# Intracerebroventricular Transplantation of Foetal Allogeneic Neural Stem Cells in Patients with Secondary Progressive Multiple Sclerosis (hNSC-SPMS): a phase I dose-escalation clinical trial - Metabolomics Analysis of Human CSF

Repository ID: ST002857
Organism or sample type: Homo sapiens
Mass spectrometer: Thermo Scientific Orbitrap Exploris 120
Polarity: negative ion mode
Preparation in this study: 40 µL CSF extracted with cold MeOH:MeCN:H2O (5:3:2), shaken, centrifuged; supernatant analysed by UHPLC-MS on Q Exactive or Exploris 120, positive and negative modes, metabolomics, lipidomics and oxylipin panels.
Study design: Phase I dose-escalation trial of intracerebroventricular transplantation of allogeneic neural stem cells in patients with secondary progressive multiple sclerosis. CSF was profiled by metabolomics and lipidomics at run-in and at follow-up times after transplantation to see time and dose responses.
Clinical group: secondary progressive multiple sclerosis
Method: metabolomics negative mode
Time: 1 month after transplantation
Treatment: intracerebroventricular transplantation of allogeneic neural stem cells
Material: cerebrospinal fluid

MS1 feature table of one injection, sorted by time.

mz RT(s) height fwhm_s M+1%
802.005 37 9.3e4 2 -
160.062 37 7.4e4 3 -
333.059 37 4.8e5 3 -
195.811 37 2.8e5 3 -
259.013 37 2.6e5 3 -
194.027 37 2.6e5 3 -
261.029 37 1.8e5 2 -
160.842 37 1.5e5 2 -
204.034 37 1.5e5 3 -
275.125 37 1.1e5 3 -
393.278 37 9.4e4 3 -
88.988 38 4.2e5 2 -
694.001 38 1.8e5 2 -
130.023 38 1.5e5 4 -
78.959 38 1.3e5 3 -
329.483 38 1.2e5 1 -
191.068 38 1.1e5 2 -
497.660 38 1.1e5 2 -
181.900 38 1.0e5 3 -
147.030 38 1.1e6 3 -
274.104 38 1.1e6 3 13
171.006 38 1.0e6 2 -
267.072 38 7.2e5 3 -
205.035 38 6.0e5 3 -
179.056 38 5.2e5 3 -
695.333 38 2.3e5 1 -
211.001 38 2.1e5 3 -
146.046 38 2.0e5 4 -
838.671 38 1.9e5 1 76
245.114 38 1.6e5 3 -
197.022 38 1.6e5 4 -
103.004 38 1.6e5 2 -
254.078 38 1.5e5 2 -
355.088 38 1.4e5 3 -
349.055 38 1.1e5 1 -
266.902 38 1.1e5 3 -
659.331 38 8.6e4 2 -
142.973 38 5.2e5 2 -
140.976 38 4.9e5 2 -
193.035 38 4.6e5 1 -
202.072 38 4.2e5 3 -
195.976 38 4.0e5 1 -
241.012 38 3.9e5 3 -
191.056 38 3.9e5 3 -
248.023 38 3.0e5 3 -
838.006 38 3.0e5 2 48
193.979 38 2.9e5 2 -
225.062 38 2.8e5 3 -
836.009 38 2.5e5 2 -
117.019 38 2.4e5 6 -
230.067 38 2.3e5 4 -
344.075 38 2.3e5 2 -
694.666 38 2.2e5 2 -
836.675 38 2.2e5 2 112
307.115 38 2.1e5 3 -
89.970 38 2.0e5 3 -
783.005 38 1.8e5 1 -
197.973 38 1.8e5 2 -
646.131 38 1.7e5 4 -
132.030 38 1.7e5 2 -
80.975 38 1.7e5 2 -
296.038 38 1.6e5 2 -
396.115 38 1.6e5 3 -
125.946 38 1.3e5 1 -
123.949 38 1.2e5 3 -
498.326 38 1.2e5 2 -
784.337 38 1.2e5 2 -
354.986 38 1.2e5 2 -
632.205 38 8.8e4 3 -
229.012 38 8.7e4 4 -
105.019 38 1.3e6 3 -
497.093 38 8.1e5 5 41
571.112 38 5.5e5 4 47
70.946 38 4.6e5 2 -
170.833 38 3.6e5 1 -
72.943 38 3.1e5 3 -
87.973 38 2.9e5 2 -
647.128 38 2.8e5 3 -
170.829 38 2.7e5 2 -
172.830 38 2.5e5 2 -
365.246 38 2.5e5 4 -
500.090 38 1.6e5 4 -
719.149 38 1.4e5 3 -
367.243 38 1.1e5 3 -
154.934 39 1.1e6 1 -
248.966 39 5.1e5 1 -
182.947 39 8.9e5 1 -
184.944 39 7.2e5 1 -
423.074 39 1.9e5 4 -
390.709 39 1.1e6 1 -
784.512 39 5.6e5 1 -
192.988 39 4.1e5 1 -
645.130 39 3.6e5 5 -
274.792 40 1.4e6 1 -
80.917 40 6.3e5 9 -
108.902 40 5.4e5 1 -
110.899 40 3.6e5 1 -
120.032 40 2.8e5 65 -
205.017 40 6.3e5 1 -
124.991 40 6.0e5 1 -
128.035 40 8.7e5 1 -
267.072 40 8.5e5 1 -
199.022 40 5.9e5 1 -
485.024 40 3.0e5 6 -
177.040 41 1.3e6 1 -
619.020 41 1.1e6 1 -
267.046 41 9.8e5 1 -
358.995 41 7.9e5 2 -
797.042 41 7.1e5 1 -
701.023 41 6.8e5 1 -
632.952 41 6.1e5 1 -
159.030 41 6.0e5 1 -
714.955 41 5.7e5 1 -
555.077 41 5.6e5 1 -
213.049 41 5.2e5 1 -
83.025 41 5.0e5 2 -
98.025 41 4.6e5 1 -
298.114 41 3.2e5 1 -
170.043 41 2.8e5 1 -
739.000 41 1.3e6 1 -
391.071 41 1.1e6 1 -
403.083 41 1.0e6 1 -
88.040 41 9.6e5 1 -
309.068 41 9.1e5 1 -
235.020 41 8.3e5 1 -
343.062 41 7.9e5 1 -
473.074 41 7.2e5 1 -
118.051 41 6.9e5 1 -
821.003 41 6.2e5 1 -
187.038 41 5.7e5 1 -
724.984 41 5.4e5 1 -
440.998 41 5.3e5 1 -
125.024 41 4.2e5 2 -
124.002 41 3.8e5 1 -
637.080 41 3.7e5 1 -
241.093 41 3.5e5 1 -
806.987 41 3.1e5 2 -
695.037 41 2.3e5 1 -
507.068 41 2.3e5 1 -
388.958 41 2.1e5 3 -
731.033 41 2.1e5 2 -
121.051 41 1.3e6 1 -
154.062 41 1.0e6 1 -
130.062 41 9.2e5 1 -
211.082 41 7.3e5 1 -
249.047 41 4.2e5 2 -
183.027 41 3.6e5 2 -
317.023 41 3.5e5 2 -
331.050 41 3.4e5 2 -
495.056 41 3.1e5 2 -
413.053 41 3.1e5 2 -
425.065 41 2.7e5 1 -
256.236 41 1.7e5 1 -
104.035 41 1.5e5 1 -
297.119 41 1.0e6 1 -
74.025 41 3.4e5 2 -
245.002 41 2.5e5 2 -
221.067 41 2.4e5 2 -
327.005 41 1.7e5 1 -
165.077 42 1.3e6 1 -
112.986 42 1.2e6 3 -
199.059 42 1.0e6 1 -
184.059 42 3.7e5 2 -
605.005 42 3.1e5 2 -
220.083 42 2.1e5 1 -
83.014 42 1.1e6 1 -
73.030 42 6.3e5 3 -
211.022 42 6.3e5 1 -
245.078 42 6.2e5 1 -
523.002 42 4.4e5 1 -
147.030 42 3.8e5 1 -
398.988 42 2.6e5 3 -
628.965 42 2.0e5 2 -
590.989 42 2.0e5 4 -
171.103 42 1.9e5 2 -
525.017 42 2.7e5 4 -
494.949 42 2.6e5 4 -
288.989 42 2.4e5 4 -
322.968 42 2.3e5 3 -
764.976 42 2.3e5 3 -
479.978 42 2.2e5 6 -
710.969 42 2.0e5 2 -
607.020 42 1.8e5 2 -
464.959 42 1.8e5 4 -
166.994 43 1.3e6 8 -
248.997 43 1.2e6 6 -
560.978 43 1.2e6 8 22
591.025 43 9.8e5 8 -
153.017 43 9.4e5 2 -
164.072 43 9.1e5 2 -
428.022 43 8.5e5 8 -
246.075 43 4.3e5 2 -
682.974 43 3.6e5 8 -
370.992 43 3.4e5 4 -
577.010 43 3.3e5 3 -
443.014 43 2.6e5 3 -
386.943 43 2.6e5 5 -
553.012 43 2.5e5 6 -
672.992 43 2.2e5 4 -
316.985 43 2.2e5 2 -
696.989 43 1.1e6 8 -
518.967 43 8.7e5 7 -
778.992 43 7.5e5 7 -
467.011 43 6.9e5 4 -
264.016 43 6.3e5 7 -
538.965 43 4.5e5 2 -
584.939 43 4.5e5 8 -
490.972 43 4.4e5 4 -
788.937 43 2.5e5 6 -
772.907 43 2.4e5 6 -
590.941 43 2.3e5 4 -
549.014 43 2.2e5 5 -
661.969 43 2.1e5 3 -
822.983 43 2.1e5 4 -
100.934 43 1.4e5 2 -
579.966 43 5.6e5 6 -
164.978 43 5.5e5 6 -
666.942 43 5.1e5 7 -
221.002 43 4.3e5 4 -
509.944 43 3.7e5 3 -
572.975 43 3.7e5 2 -
697.912 43 2.8e5 5 -
649.030 43 2.8e5 2 -
740.979 43 2.5e5 3 -
639.915 43 2.5e5 3 -
647.930 43 1.6e5 1 -
396.972 43 1.3e6 8 -
495.006 43 7.9e5 8 17
436.964 43 6.7e5 8 -
600.971 43 5.3e5 8 -
567.027 43 4.4e5 4 -
658.976 43 2.9e5 6 -
672.435 43 2.7e5 3 -
529.940 43 2.7e5 6 -
830.949 43 2.3e5 8 -
587.979 43 2.2e5 2 -
860.995 43 2.1e5 8 -
654.979 43 2.1e5 3 -
586.932 43 2.0e5 4 -
304.940 43 1.9e5 4 -
542.928 43 1.8e5 2 -
606.929 43 1.5e5 4 -
762.961 44 1.4e6 7 25
75.009 44 1.3e6 6 -
478.975 44 1.2e6 8 -
84.991 44 1.2e6 8 -
802.953 44 9.4e5 7 -
129.019 44 7.6e5 3 -
548.957 44 6.0e5 8 -
354.961 44 5.7e5 6 -
591.947 44 5.5e5 6 36
757.901 44 4.3e5 5 -
950.928 44 4.2e5 6 -
644.929 44 3.7e5 6 -
408.969 44 3.3e5 4 -
326.966 44 3.2e5 5 -
429.023 44 2.9e5 7 -
626.966 44 2.9e5 3 -
244.963 44 2.7e5 5 -
738.914 44 2.6e5 6 -
818.927 44 2.6e5 6 -
761.924 44 2.5e5 5 -
909.924 44 2.0e5 5 -
712.984 44 1.9e5 3 -
855.911 44 1.6e5 5 -
143.021 44 9.4e5 9 -
744.912 44 6.8e5 6 -
611.943 44 5.0e5 6 -
607.472 44 4.0e5 4 -
581.915 44 3.9e5 6 -
664.926 44 3.8e5 6 -
580.905 44 3.6e5 7 -
565.940 44 3.3e5 6 -
767.934 44 3.2e5 6 -
818.899 44 2.7e5 6 -
638.919 44 2.6e5 5 -
842.888 44 1.9e5 6 -
127.038 44 1.8e5 7 -
766.419 44 1.5e5 4 -
720.950 44 1.1e6 7 -
556.944 44 9.7e5 8 -
314.969 44 9.1e5 9 -
569.934 44 7.3e5 6 -
558.961 44 5.7e5 3 -
713.437 44 3.1e5 5 -
679.920 44 3.0e5 6 -
497.963 44 2.9e5 5 -
706.935 44 2.8e5 5 -
695.894 44 2.6e5 4 -
634.897 44 2.2e5 6 -
924.892 44 1.7e5 6 -
684.416 44 1.5e5 2 -
442.993 44 8.2e5 7 -
360.990 44 8.2e5 8 -
247.985 44 5.8e5 5 -
630.960 44 5.5e5 4 -
683.914 44 4.2e5 5 36
659.925 44 3.9e5 6 46
673.950 44 3.7e5 6 48
495.946 44 3.5e5 6 -
708.940 44 3.2e5 5 -
278.986 44 3.2e5 8 -
332.003 44 2.5e5 6 -
517.453 44 2.5e5 5 -
572.918 44 2.3e5 7 -
487.931 44 2.1e5 7 -
676.906 44 2.1e5 4 -
220.945 44 1.9e5 4 -
802.927 44 1.6e5 3 -
794.966 44 1.2e5 2 -
182.989 45 9.2e5 6 -
826.915 45 6.6e5 6 -
724.915 45 5.3e5 6 -
688.945 45 3.8e5 6 -
623.923 45 3.7e5 6 -
100.010 45 3.6e5 7 -
768.873 45 3.6e5 4 -
652.439 45 3.4e5 6 129
619.453 45 3.0e5 6 71
544.963 45 2.6e5 3 -
597.946 45 2.5e5 4 -
654.893 45 2.3e5 6 -
596.937 45 2.3e5 4 -
775.443 45 1.9e5 6 -
593.895 45 1.7e5 3 -
822.864 45 1.5e5 2 -
498.902 45 1.5e5 4 -
232.966 45 9.9e5 9 -
610.935 45 8.3e5 6 -
662.909 45 6.7e5 5 -
599.961 45 6.1e5 7 -
810.883 45 5.8e5 6 43
548.929 45 3.8e5 7 -
806.919 45 3.8e5 4 -
585.966 45 3.6e5 4 -
601.911 45 3.5e5 5 -
599.457 45 3.4e5 6 -
624.932 45 3.3e5 6 -
475.950 45 3.3e5 6 -
818.871 45 3.1e5 2 -
812.898 45 2.5e5 3 -
521.925 45 2.4e5 2 -
765.889 45 2.1e5 4 -
668.441 45 1.8e5 3 -
916.848 45 1.6e5 4 -
91.022 45 1.3e6 6 -
786.922 45 1.2e6 7 29
508.964 45 8.4e5 7 -
536.948 45 8.2e5 5 -
100.986 45 6.7e5 8 -
589.930 45 5.8e5 5 40
142.996 45 5.2e5 8 -
510.025 45 5.1e5 8 -
908.918 45 5.0e5 6 -
720.921 45 4.8e5 2 -
466.954 45 4.8e5 8 -
696.932 45 4.6e5 7 -
705.925 45 4.6e5 6 -
533.986 45 4.5e5 6 -
603.928 45 3.8e5 4 -
716.900 45 3.8e5 5 -
483.966 45 3.7e5 6 -
578.451 45 3.4e5 5 -
675.898 45 3.2e5 5 -
546.474 45 3.0e5 6 -
850.876 45 2.9e5 6 -
777.897 45 2.9e5 6 -
635.963 45 2.9e5 5 -
966.959 45 2.6e5 6 -
884.899 45 2.4e5 6 -
570.436 45 2.3e5 5 -
834.845 45 2.2e5 6 -
615.909 45 2.2e5 5 -
734.947 45 2.1e5 6 -
746.422 45 2.0e5 5 -
582.922 45 2.0e5 4 -
94.981 45 1.7e5 1 -
750.893 45 1.7e5 3 -
912.882 45 1.7e5 1 -
577.010 45 1.6e5 4 -
565.969 45 1.3e6 6 -
622.916 45 1.3e6 7 -
618.951 45 1.1e6 6 20
577.950 45 1.1e6 6 -
524.968 45 7.7e5 6 -
663.918 45 6.5e5 6 -
728.880 45 6.0e5 7 -
528.932 45 5.5e5 5 -
640.458 45 4.4e5 2 -
553.988 45 4.3e5 6 -
570.942 45 4.3e5 5 -
642.912 45 4.0e5 5 -
712.907 45 3.3e5 6 -
648.474 45 3.3e5 6 -
681.459 45 3.1e5 6 -
859.901 45 2.9e5 5 -
736.896 45 2.8e5 5 -
630.903 45 2.5e5 6 -
562.926 45 2.4e5 7 -
560.909 45 2.2e5 3 -
